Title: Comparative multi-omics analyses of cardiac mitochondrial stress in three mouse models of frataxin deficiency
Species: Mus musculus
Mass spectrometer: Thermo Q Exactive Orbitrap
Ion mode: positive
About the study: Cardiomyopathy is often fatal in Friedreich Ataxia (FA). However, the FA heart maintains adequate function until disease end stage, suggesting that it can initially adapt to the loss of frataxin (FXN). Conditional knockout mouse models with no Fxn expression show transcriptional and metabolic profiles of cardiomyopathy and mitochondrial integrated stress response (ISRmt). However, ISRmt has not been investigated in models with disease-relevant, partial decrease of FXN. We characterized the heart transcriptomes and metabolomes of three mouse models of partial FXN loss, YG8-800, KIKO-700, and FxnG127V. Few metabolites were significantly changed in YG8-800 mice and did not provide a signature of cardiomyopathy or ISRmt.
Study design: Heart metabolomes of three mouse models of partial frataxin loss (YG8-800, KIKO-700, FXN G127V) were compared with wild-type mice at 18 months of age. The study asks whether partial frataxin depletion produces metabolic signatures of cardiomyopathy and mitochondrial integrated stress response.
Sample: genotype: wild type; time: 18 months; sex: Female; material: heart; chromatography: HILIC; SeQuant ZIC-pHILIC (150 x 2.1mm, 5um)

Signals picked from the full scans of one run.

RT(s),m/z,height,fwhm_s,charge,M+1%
616,337.100,8.5e4,5,-,-
616,163.050,8.0e4,11,-,-
616,84.081,7.4e4,11,-,-
616,118.065,7.3e4,18,-,-
616,149.023,6.9e4,8,-,-
616,153.139,6.7e4,5,-,-
616,107.070,6.3e4,8,-,-
617,157.074,2.3e5,18,-,-
617,180.087,1.9e5,18,-,-
617,169.986,1.8e5,5,-,-
617,98.984,1.4e5,10,-,-
617,162.076,9.4e4,11,-,-
617,131.118,8.5e4,7,-,-
617,144.982,8.0e4,11,-,-
617,186.034,7.9e4,16,-,-
617,203.114,7.8e4,8,-,-
617,164.092,7.7e4,11,-,-
617,183.062,7.3e4,9,-,-
617,140.082,7.3e4,8,-,-
617,207.078,6.8e4,6,-,-
617,202.108,6.5e4,12,-,-
617,80.049,6.4e4,7,-,-
617,308.279,5.3e4,14,-,-
617,119.061,5.0e4,9,-,-
617,151.054,5.0e4,5,-,-
617,120.081,3.6e4,7,-,-
618,124.087,3.8e5,43,-,-
618,246.181,2.9e5,12,-,-
618,166.052,1.2e5,7,-,-
618,248.124,1.2e5,6,-,-
618,129.102,1.1e5,17,-,-
618,150.058,1.0e5,11,-,-
618,113.071,9.9e4,25,-,-
618,294.228,8.9e4,13,-,-
618,194.103,8.9e4,8,-,-
618,487.067,8.7e4,6,-,-
618,136.022,8.2e4,13,-,-
618,239.139,6.7e4,5,-,-
618,198.124,6.7e4,8,-,-
618,536.166,6.5e4,10,-,-
618,136.112,6.4e4,6,-,-
618,237.038,6.3e4,7,-,-
618,157.134,5.5e4,10,-,-
618,420.332,5.2e4,18,-,-
618,92.071,5.0e4,9,-,-
618,832.241,4.9e4,11,-,-
618,225.196,4.7e4,8,-,-
618,277.201,4.7e4,11,-,-
618,155.118,4.7e4,6,-,-
618,192.102,4.1e4,6,-,-
620,485.071,4.0e5,11,-,-
620,773.077,3.3e5,13,-,-
620,465.099,2.5e5,6,-,-
620,610.086,2.4e5,11,-,-
620,735.101,1.7e5,8,-,-
620,92.016,1.6e5,8,-,-
620,144.102,1.3e5,13,-,-
620,507.121,1.1e5,6,-,-
620,322.107,1.0e5,10,-,-
620,155.082,1.0e5,10,-,-
620,392.288,9.7e4,10,-,-
620,648.064,9.5e4,11,-,-
620,360.056,8.9e4,6,-,-
620,229.228,8.4e4,8,-,-
620,127.050,8.3e4,11,-,-
620,279.093,8.2e4,12,-,-
620,190.108,8.1e4,8,-,-
620,354.285,7.8e4,5,-,-
620,612.082,7.6e4,6,-,-
620,164.136,7.2e4,14,-,-
620,103.087,7.0e4,16,-,-
620,182.081,6.9e4,13,-,-
620,184.097,6.9e4,10,-,-
620,170.093,5.8e4,11,-,-
620,112.087,5.7e4,8,-,-
620,201.124,5.2e4,8,-,-
620,198.113,4.6e4,7,-,-
621,229.155,2.3e5,16,-,-
621,185.056,2.0e5,11,-,-
621,179.064,1.6e5,11,-,-
621,758.222,1.6e5,21,-,-
621,395.025,1.4e5,8,-,-
621,122.086,1.3e5,10,-,-
621,249.111,1.1e5,7,-,-
621,314.033,1.1e5,20,-,-
621,230.140,1.1e5,26,-,-
621,148.097,1.1e5,11,-,-
621,213.160,1.1e5,7,-,-
621,684.203,9.7e4,32,-,-
621,685.203,9.4e4,12,-,-
621,120.056,8.7e4,7,-,-
621,184.073,8.3e4,14,-,-
621,82.048,7.1e4,30,-,-
621,164.144,6.3e4,8,-,-
621,180.066,5.9e4,7,-,-
622,202.123,2.6e5,30,-,-
622,230.186,2.0e5,11,-,-
622,189.124,1.5e5,10,-,-
622,199.181,1.4e5,12,-,-
622,140.034,8.2e4,13,-,-
622,123.078,7.9e4,10,-,-
622,111.075,7.7e4,8,-,-
622,204.996,7.4e4,5,-,-
622,252.144,7.1e4,10,-,-
622,241.228,7.1e4,13,-,-
622,170.096,6.4e4,13,-,-
623,349.118,2.2e5,7,-,-
623,126.058,2.2e5,15,-,-
623,287.049,1.9e5,9,-,-
623,214.091,1.1e5,10,-,-
623,259.093,1.1e5,10,-,-
623,95.024,1.0e5,17,-,-
623,131.163,8.8e4,16,-,-
623,331.002,4.0e4,17,-,-
624,106.086,1.2e5,5,-,-
626,126.060,4.2e5,12,-,-
626,168.048,3.4e5,18,-,-
626,130.022,2.2e5,16,-,-
626,150.055,1.9e5,18,-,-
626,189.031,1.8e5,15,-,-
626,174.128,1.7e5,42,-,-
626,398.021,1.4e5,8,-,-
626,273.019,1.4e5,12,-,-
626,115.095,1.2e5,29,-,-
626,220.118,6.0e4,11,-,-
627,822.117,2.3e5,7,1,70
627,830.629,1.9e5,7,1,69
627,193.144,1.7e5,6,-,-
627,813.603,1.6e5,4,-,-
628,447.347,2.4e5,8,-,-
628,270.010,2.3e5,13,-,-
628,255.028,2.2e5,8,-,-
628,884.624,2.1e5,7,-,-
628,144.048,2.0e5,8,-,-
628,345.078,9.5e4,14,-,-
629,398.033,4.3e5,27,-,-
629,697.103,3.4e5,11,2,49
629,114.071,3.4e5,12,-,-
629,413.998,3.0e5,14,-,-
629,230.045,2.7e5,25,-,-
629,180.160,2.1e5,19,-,-
629,645.104,2.0e5,8,-,-
629,380.043,7.2e4,7,-,-
629,83.454,6.0e4,11,-,-
630,523.049,3.7e5,27,-,-
630,144.046,2.0e5,15,-,-
630,112.039,2.0e5,13,-,-
630,122.096,1.9e5,62,-,-
630,103.131,1.7e5,26,-,-
630,760.220,9.1e4,42,-,-
630,71.902,8.4e4,7,-,-
630,110.007,5.9e4,12,-,-
631,167.041,4.5e5,16,-,-
631,149.038,4.1e5,16,-,-
631,698.101,3.9e5,12,-,-
631,130.056,3.6e5,16,-,-
631,215.066,3.1e5,9,-,-
631,239.081,2.8e5,9,-,-
631,810.133,1.9e5,18,-,-
631,170.048,1.7e5,12,-,-
631,879.108,1.1e5,14,1,65
631,85.052,6.0e4,12,-,-
633,630.075,3.5e5,12,-,-
633,395.074,3.1e5,9,-,-
633,128.013,2.4e5,16,-,-
633,770.120,2.2e5,12,-,-
633,190.119,2.0e5,15,-,-
634,111.055,4.5e5,48,-,-
634,330.010,3.3e5,25,-,-
634,543.175,2.7e5,12,-,-
634,505.058,2.3e5,12,-,-
634,260.135,2.3e5,15,-,-
634,71.902,1.7e5,4,-,-
634,960.172,1.7e5,7,-,-
634,446.187,1.6e5,13,-,-
635,100.051,2.1e5,5,-,-
635,99.055,2.1e5,33,-,-
635,793.204,1.0e5,11,-,-
635,290.134,9.8e4,14,-,-
636,75.031,4.2e4,9,-,-
637,138.066,2.3e5,31,-,-
637,668.190,1.8e5,7,-,-
637,171.073,1.7e5,6,-,-
637,120.056,1.5e5,20,-,-
638,146.166,2.4e5,14,-,-
638,169.080,1.5e5,14,-,-
638,310.114,1.5e5,11,-,-
638,87.044,1.4e5,12,-,-
640,158.097,4.7e5,60,-,-
640,86.060,2.7e5,27,-,-
640,171.138,2.0e5,23,-,-
640,310.038,1.8e5,15,-,-
640,215.223,1.8e5,25,-,-
640,109.076,1.0e5,22,-,-
640,120.081,1.0e5,7,-,-
640,127.062,8.6e4,11,-,-
640,435.052,6.6e4,7,-,-
641,114.070,2.2e5,13,-,-
641,180.045,1.6e5,8,-,-
641,106.086,1.6e5,18,-,-
641,195.032,1.6e5,14,-,-
641,184.097,8.1e4,24,-,-
641,686.202,7.5e4,4,-,-
641,147.050,6.9e4,7,-,-
642,391.284,4.1e5,423,1,36
642,169.058,2.9e5,12,-,-
642,372.319,2.6e5,138,1,12
642,213.142,2.0e5,51,-,-
642,291.119,1.7e5,14,-,-
642,684.202,1.3e5,26,-,-
642,161.071,1.1e5,29,-,-
642,759.223,1.1e5,30,-,-
642,168.077,1.0e5,25,-,-
642,183.087,1.0e5,12,-,-
642,136.076,1.0e5,12,-,-
642,610.184,9.0e4,16,-,-
642,208.075,8.9e4,19,-,-
642,574.095,7.8e4,7,-,-
642,316.115,7.1e4,10,-,-
643,130.046,4.0e5,6,-,-
643,147.061,2.0e5,5,-,-
643,104.107,1.9e5,97,-,-
643,229.155,1.7e5,30,-,-
643,140.002,1.6e5,112,-,-
643,182.032,1.3e5,28,-,-
643,389.345,1.2e5,50,-,-
643,508.105,1.1e5,6,-,-
643,227.061,1.0e5,39,-,-
643,358.197,9.5e4,10,-,-
643,333.177,9.1e4,11,-,-
643,185.165,9.1e4,22,-,-
643,536.166,8.4e4,6,-,-
643,267.076,7.9e4,6,-,-
643,170.040,7.5e4,11,-,-
643,794.131,6.2e4,5,-,-
643,111.092,5.8e4,29,-,-
643,170.096,5.7e4,25,-,-
644,914.147,4.3e5,8,1,37
644,201.054,3.5e5,8,-,-
644,73.788,3.2e5,5,-,-
644,160.133,1.9e5,25,-,-
644,114.062,1.8e5,20,-,-
644,382.172,1.5e5,13,-,-
644,230.140,1.1e5,26,-,-
644,258.076,1.1e5,8,-,-
644,333.086,7.3e4,10,-,-
644,397.124,7.2e4,13,-,-
644,231.109,5.4e4,6,-,-
644,362.165,4.5e4,13,-,-
644,833.242,4.1e4,7,-,-
646,304.150,1.8e5,12,-,-
646,114.071,1.6e5,32,-,-
646,132.082,1.3e5,16,-,-
646,103.087,1.2e5,28,-,-
646,122.077,1.2e5,10,-,-
646,132.072,1.1e5,18,-,-
646,273.108,8.9e4,10,-,-
646,345.139,8.2e4,11,-,-
646,252.144,7.8e4,13,-,-
646,936.127,6.4e4,6,-,-
647,358.164,1.9e5,12,-,-
647,367.121,1.2e5,10,-,-
647,213.160,1.1e5,26,-,-
647,225.054,1.0e5,10,-,-
647,127.050,8.9e4,20,-,-
647,279.094,8.3e4,17,-,-
647,108.081,5.8e4,22,-,-
647,296.098,5.3e4,11,-,-
647,115.050,5.3e4,23,-,-
648,187.072,3.4e5,11,-,-
648,170.058,2.5e5,14,-,-
648,194.118,2.2e5,39,-,-
648,247.129,2.1e5,10,-,-
648,811.112,1.7e5,11,-,-
648,387.199,1.3e5,11,-,-
648,288.119,1.3e5,13,-,-
648,368.157,1.2e5,14,-,-
648,304.096,1.0e5,8,-,-
648,132.081,9.5e4,17,-,-
648,80.049,9.5e4,24,-,-
648,220.040,9.3e4,16,-,-
648,212.084,9.3e4,6,-,-
648,133.055,7.7e4,11,-,-
648,74.024,6.9e4,8,-,-
648,153.102,6.7e4,17,-,-
648,138.091,6.4e4,19,-,-
648,241.227,6.3e4,23,-,-
648,178.050,6.2e4,14,-,-
648,283.096,6.2e4,11,-,-
648,210.076,5.6e4,14,-,-
649,157.061,1.1e5,13,-,-
649,105.074,9.1e4,10,-,-
649,134.058,8.8e4,11,-,-
649,351.535,7.2e4,11,-,-
649,185.092,7.1e4,8,-,-
649,219.098,6.9e4,7,-,-
649,114.061,6.7e4,13,-,-
649,995.672,6.6e4,6,-,-
649,155.118,6.0e4,11,-,-
649,207.078,5.1e4,8,-,-
649,173.092,4.6e4,35,-,-
650,87.055,4.3e5,11,-,-
650,116.034,3.7e5,12,-,-
650,73.901,2.8e5,12,-,-
650,266.123,2.7e5,13,-,-
650,230.096,2.3e5,13,-,-
650,428.037,1.6e5,12,-,-
650,228.232,1.5e5,37,-,-
650,737.614,1.1e5,8,-,-
650,524.058,1.1e5,12,-,-
650,95.024,9.2e4,33,-,-
650,175.108,7.8e4,19,-,-
650,166.098,7.3e4,409,-,-
650,164.137,6.5e4,10,-,-
650,166.027,6.2e4,8,-,-
650,345.078,5.9e4,16,-,-
650,800.122,5.4e4,6,-,-
650,318.130,4.8e4,13,-,-
652,233.113,3.0e5,10,-,-
652,349.117,2.8e5,18,1,18
652,246.156,1.1e5,11,-,-
652,683.091,1.1e5,10,-,-
652,158.081,1.1e5,28,-,-
652,342.140,1.1e5,25,-,-
652,77.036,9.8e4,16,-,-
652,124.052,9.5e4,14,-,-
652,97.076,8.5e4,54,-,-
652,210.097,7.8e4,14,-,-
652,364.117,7.4e4,19,-,-
652,213.094,7.0e4,16,-,-
652,685.203,6.6e4,25,-,-
652,155.043,6.4e4,11,-,-
652,189.087,5.0e4,19,-,-
653,276.066,3.7e5,11,-,-
653,170.092,1.4e5,22,-,-
653,122.086,1.3e5,23,-,-
653,122.077,1.2e5,24,-,-
653,114.063,1.0e5,12,-,-
653,180.087,1.0e5,14,-,-
653,200.068,9.8e4,8,-,-
653,223.058,9.5e4,30,-,-
653,724.083,8.4e4,7,-,-
653,320.128,8.2e4,8,-,-
653,169.097,8.0e4,17,-,-
653,246.080,7.7e4,8,-,-
653,996.173,7.7e4,7,-,-
653,409.154,7.2e4,8,-,-
653,200.059,6.9e4,5,-,-
653,180.066,6.4e4,11,-,-
653,100.039,6.3e4,25,-,-
653,204.087,5.9e4,10,-,-
653,186.106,4.7e4,12,-,-
654,148.061,4.8e5,11,-,-
654,158.165,3.2e5,30,-,-
654,231.098,2.7e5,16,-,-
654,163.071,2.0e5,11,-,-
654,320.091,1.8e5,10,-,-
654,204.134,1.7e5,11,-,-
654,210.088,1.7e5,12,-,-
654,675.102,1.4e5,10,2,81
654,401.215,1.4e5,11,-,-
654,164.082,1.3e5,19,-,-
654,469.071,1.2e5,13,-,-
654,346.161,1.2e5,11,-,-
654,157.074,1.0e5,16,-,-
654,186.088,9.9e4,22,-,-
654,371.551,8.9e4,10,-,-
654,175.119,8.8e4,10,-,-
654,235.051,7.8e4,12,-,-
654,228.111,6.5e4,11,-,-
654,244.166,5.6e4,12,-,-
654,181.108,5.5e4,10,-,-
654,172.072,5.5e4,10,-,-
654,241.155,5.1e4,18,-,-
654,301.187,5.0e4,7,-,-
654,621.043,3.7e4,5,-,-
654,153.139,3.7e4,13,-,-
655,269.115,3.4e5,11,-,-
655,198.053,1.8e5,11,-,-
655,323.145,1.5e5,11,-,-
655,302.135,1.2e5,17,-,-
655,198.011,9.3e4,17,-,-
655,329.193,8.4e4,11,-,-
655,316.150,7.1e4,13,-,-
655,427.151,6.8e4,6,-,-
655,270.148,6.1e4,6,-,-
655,331.111,5.4e4,5,-,-
655,250.061,4.6e4,7,-,-
655,228.123,3.7e4,12,-,-
656,359.193,3.4e5,10,1,21
656,150.076,2.5e5,11,-,-
656,238.045,2.2e5,7,-,-
656,333.169,2.1e5,13,-,-
656,239.139,1.6e5,17,-,-
656,879.172,1.4e5,7,-,-
656,182.081,9.1e4,29,-,-
656,329.147,8.3e4,14,-,-
656,365.106,6.7e4,5,-,-
656,199.057,6.6e4,10,-,-
656,165.114,6.5e4,8,-,-
